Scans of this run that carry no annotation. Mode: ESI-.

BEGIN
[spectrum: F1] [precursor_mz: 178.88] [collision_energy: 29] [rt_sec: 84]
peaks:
88.75: 154
118.88: 101
132.85: 219
134.67: 1000
142.95: 138
148.91: 45
160.95: 332
END

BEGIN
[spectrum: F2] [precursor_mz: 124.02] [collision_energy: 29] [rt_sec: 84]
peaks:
61.76: 1000
79.56: 884
104.70: 85
123.90: 173
END

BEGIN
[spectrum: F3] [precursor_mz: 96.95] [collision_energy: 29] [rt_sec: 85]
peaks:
52.85: 21
96.73: 1000
END

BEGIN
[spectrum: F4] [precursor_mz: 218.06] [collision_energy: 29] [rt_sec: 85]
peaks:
87.79: 1000
145.96: 68
END

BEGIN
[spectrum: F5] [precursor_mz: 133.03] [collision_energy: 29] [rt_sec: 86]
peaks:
131.75: 11
132.86: 1000
END

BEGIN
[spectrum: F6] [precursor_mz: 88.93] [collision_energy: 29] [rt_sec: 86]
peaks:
70.98: 1
88.73: 1000
END

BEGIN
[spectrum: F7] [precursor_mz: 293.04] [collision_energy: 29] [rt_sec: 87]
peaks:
86.91: 48
88.81: 578
100.86: 470
112.81: 897
113.88: 48
118.77: 1000
124.81: 84
130.82: 512
142.96: 420
148.87: 143
160.90: 190
178.96: 151
249.08: 40
274.19: 60
275.06: 219
END

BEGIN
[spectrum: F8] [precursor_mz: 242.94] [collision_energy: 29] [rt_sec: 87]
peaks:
96.82: 70
162.91: 871
170.89: 1000
200.00: 45
END

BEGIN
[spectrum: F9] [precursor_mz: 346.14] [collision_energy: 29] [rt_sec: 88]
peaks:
210.87: 1000
212.03: 50
END

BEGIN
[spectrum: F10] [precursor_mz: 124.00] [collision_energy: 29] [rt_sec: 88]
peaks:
61.77: 1000
79.52: 895
104.85: 71
123.79: 150
END

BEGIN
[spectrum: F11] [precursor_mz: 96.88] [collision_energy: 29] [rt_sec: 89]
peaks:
52.80: 23
96.72: 1000
END

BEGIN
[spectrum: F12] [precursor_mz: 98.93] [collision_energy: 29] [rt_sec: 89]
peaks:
54.69: 25
98.71: 1000
END

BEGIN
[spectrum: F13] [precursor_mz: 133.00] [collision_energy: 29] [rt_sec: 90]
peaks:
115.00: 6
132.89: 1000
END

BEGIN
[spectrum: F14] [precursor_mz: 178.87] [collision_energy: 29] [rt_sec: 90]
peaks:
88.79: 153
112.92: 42
118.74: 110
130.81: 53
133.06: 83
134.57: 1000
142.84: 278
148.83: 53
160.91: 369
END

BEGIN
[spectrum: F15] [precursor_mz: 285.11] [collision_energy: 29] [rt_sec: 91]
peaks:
241.10: 1000
242.08: 79
END

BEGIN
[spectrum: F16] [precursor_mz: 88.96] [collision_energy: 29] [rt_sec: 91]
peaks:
58.97: 1
88.76: 1000
END

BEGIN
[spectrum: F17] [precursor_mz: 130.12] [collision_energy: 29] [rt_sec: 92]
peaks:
56.83: 10
84.64: 29
110.94: 8
111.91: 6
112.87: 13
129.90: 1000
END

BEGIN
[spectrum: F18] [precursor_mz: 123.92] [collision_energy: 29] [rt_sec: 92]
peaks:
61.71: 1000
79.12: 224
79.77: 605
104.92: 57
123.89: 135
END

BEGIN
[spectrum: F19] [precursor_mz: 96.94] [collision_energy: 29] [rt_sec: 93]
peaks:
52.79: 20
96.73: 1000
END

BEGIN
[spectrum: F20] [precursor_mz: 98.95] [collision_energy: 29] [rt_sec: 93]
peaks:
54.77: 47
98.72: 1000
END

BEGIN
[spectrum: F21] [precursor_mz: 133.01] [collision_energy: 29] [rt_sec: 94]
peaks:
114.73: 10
132.92: 1000
END

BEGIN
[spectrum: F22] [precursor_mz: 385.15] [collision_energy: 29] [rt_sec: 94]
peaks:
223.00: 1000
END

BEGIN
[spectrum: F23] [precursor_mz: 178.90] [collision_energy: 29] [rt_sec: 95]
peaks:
86.82: 46
88.80: 185
112.96: 47
118.78: 121
130.82: 61
132.98: 132
134.77: 1000
142.92: 259
160.90: 437
END

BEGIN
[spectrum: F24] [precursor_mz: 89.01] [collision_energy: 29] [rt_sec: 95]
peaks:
87.96: 150
88.78: 1000
END

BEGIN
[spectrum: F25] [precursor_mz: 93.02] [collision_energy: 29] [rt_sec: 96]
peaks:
60.74: 10
92.73: 1000
END

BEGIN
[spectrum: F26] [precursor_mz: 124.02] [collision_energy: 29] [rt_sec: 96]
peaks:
61.77: 1000
79.58: 805
104.84: 107
123.83: 163
END

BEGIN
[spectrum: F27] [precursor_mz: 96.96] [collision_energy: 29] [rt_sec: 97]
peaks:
52.70: 19
96.72: 1000
END

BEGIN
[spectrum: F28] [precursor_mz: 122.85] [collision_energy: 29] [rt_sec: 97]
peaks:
59.77: 72
62.08: 8
77.76: 116
92.09: 7
93.65: 37
102.03: 11
103.89: 93
104.82: 77
122.87: 1000
END

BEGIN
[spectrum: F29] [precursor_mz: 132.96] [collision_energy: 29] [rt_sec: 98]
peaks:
114.94: 13
132.99: 1000
END

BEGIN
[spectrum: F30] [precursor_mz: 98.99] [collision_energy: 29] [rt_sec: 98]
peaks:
54.63: 36
98.72: 1000
END

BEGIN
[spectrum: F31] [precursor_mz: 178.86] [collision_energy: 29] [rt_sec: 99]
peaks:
86.82: 65
88.82: 229
112.74: 61
118.86: 208
130.79: 123
132.85: 91
134.17: 147
134.81: 1000
142.99: 321
148.96: 61
160.85: 710
END

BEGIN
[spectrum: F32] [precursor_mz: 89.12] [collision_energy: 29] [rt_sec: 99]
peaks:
74.91: 5
88.82: 1000
END

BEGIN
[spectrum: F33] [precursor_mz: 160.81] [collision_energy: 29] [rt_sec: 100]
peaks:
72.87: 49
88.77: 42
100.79: 116
112.90: 53
116.68: 1000
130.90: 139
132.97: 78
160.94: 53
END

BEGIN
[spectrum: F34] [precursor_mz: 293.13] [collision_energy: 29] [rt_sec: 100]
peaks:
100.85: 45
112.90: 61
118.78: 40
130.85: 1000
131.92: 58
138.79: 78
172.89: 87
249.11: 42
END

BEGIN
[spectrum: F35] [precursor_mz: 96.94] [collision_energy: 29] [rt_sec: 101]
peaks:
52.67: 23
96.75: 1000
END

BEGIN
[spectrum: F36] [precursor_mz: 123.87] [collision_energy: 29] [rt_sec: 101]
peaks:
61.67: 1000
79.52: 857
104.81: 43
123.79: 168
END

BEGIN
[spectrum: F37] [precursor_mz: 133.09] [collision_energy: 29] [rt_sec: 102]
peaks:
114.85: 13
132.87: 1000
END

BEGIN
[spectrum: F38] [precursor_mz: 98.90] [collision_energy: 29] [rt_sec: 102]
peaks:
54.79: 41
98.66: 1000
END

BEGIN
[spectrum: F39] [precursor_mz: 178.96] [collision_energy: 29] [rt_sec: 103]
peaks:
86.84: 52
88.88: 186
100.77: 51
106.64: 46
112.84: 59
118.73: 181
130.89: 84
132.92: 85
134.78: 1000
142.88: 394
148.87: 60
160.72: 538
END

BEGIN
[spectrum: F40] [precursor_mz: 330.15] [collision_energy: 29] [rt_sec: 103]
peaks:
312.05: 1000
313.11: 48
END

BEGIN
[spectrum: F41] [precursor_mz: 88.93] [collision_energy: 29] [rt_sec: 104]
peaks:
76.00: 1
88.69: 1000
END

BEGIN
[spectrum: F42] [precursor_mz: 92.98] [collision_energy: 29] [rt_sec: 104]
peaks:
59.01: 2
92.75: 1000
END

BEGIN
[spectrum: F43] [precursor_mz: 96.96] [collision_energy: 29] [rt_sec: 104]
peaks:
52.80: 18
96.66: 1000
END

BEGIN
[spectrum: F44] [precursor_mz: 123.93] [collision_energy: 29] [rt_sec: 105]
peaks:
61.63: 1000
78.80: 55
79.65: 670
104.73: 46
123.77: 120
END

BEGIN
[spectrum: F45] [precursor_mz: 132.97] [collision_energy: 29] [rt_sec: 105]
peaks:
114.93: 9
132.91: 1000
END

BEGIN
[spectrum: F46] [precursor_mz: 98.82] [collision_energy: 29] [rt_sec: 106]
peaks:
54.68: 40
98.72: 1000
END

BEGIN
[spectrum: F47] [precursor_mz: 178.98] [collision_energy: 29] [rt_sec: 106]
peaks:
86.90: 78
88.87: 286
100.77: 47
106.51: 60
112.75: 67
118.72: 282
124.85: 44
130.82: 120
133.14: 193
134.00: 640
134.75: 1000
142.86: 412
148.75: 81
158.90: 58
160.92: 729
END

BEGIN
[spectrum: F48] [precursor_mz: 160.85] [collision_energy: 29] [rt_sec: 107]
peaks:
72.69: 60
96.77: 46
100.74: 87
112.79: 46
116.75: 1000
130.89: 119
132.88: 92
142.88: 45
160.92: 63
END

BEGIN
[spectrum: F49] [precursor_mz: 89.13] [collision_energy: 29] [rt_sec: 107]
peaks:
87.92: 113
88.77: 1000
END

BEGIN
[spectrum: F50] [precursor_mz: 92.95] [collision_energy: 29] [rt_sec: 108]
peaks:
72.92: 4
92.85: 1000
END

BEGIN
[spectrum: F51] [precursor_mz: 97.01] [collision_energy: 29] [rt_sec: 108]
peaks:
52.73: 19
96.65: 1000
END

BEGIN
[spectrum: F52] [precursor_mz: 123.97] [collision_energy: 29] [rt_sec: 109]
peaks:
61.71: 1000
79.67: 813
104.83: 80
123.83: 161
END

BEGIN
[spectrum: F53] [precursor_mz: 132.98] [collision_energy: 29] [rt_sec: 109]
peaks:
114.98: 10
132.91: 1000
END

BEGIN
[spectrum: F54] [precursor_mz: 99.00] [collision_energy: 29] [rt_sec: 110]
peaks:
54.76: 40
98.71: 1000
END

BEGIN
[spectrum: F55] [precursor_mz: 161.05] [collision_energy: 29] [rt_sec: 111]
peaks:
72.72: 41
88.87: 62
100.71: 115
112.87: 69
116.74: 1000
130.91: 118
132.82: 137
142.71: 44
160.80: 143
END

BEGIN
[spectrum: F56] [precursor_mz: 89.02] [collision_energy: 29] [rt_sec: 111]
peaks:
87.92: 160
88.81: 1000
END

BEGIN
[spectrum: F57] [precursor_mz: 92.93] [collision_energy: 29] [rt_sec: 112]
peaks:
60.94: 5
89.98: 1
92.79: 1000
END

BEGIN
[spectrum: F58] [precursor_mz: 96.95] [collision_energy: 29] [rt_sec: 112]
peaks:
52.82: 22
96.82: 1000
END

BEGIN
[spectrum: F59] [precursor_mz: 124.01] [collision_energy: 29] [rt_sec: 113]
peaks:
61.74: 1000
78.60: 52
79.60: 790
104.91: 95
123.90: 145
END

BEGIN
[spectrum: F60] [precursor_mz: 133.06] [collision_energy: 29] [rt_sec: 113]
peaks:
114.87: 13
132.89: 1000
END

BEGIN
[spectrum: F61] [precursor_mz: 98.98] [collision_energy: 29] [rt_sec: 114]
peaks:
54.71: 42
98.72: 1000
END

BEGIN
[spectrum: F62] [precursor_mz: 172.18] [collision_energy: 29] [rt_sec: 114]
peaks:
152.91: 413
153.87: 966
171.91: 1000
END

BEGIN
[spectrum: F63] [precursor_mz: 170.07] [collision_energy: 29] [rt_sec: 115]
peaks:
71.82: 44
152.15: 771
152.99: 1000
154.09: 59
170.11: 383
END

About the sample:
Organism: Nicotiana tabacum
Run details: material: leaf; method: LC-MS negative ion mode, Thermo LTQ; strain: White Burley
Title: M-CMV infected Nicotiana tabacum
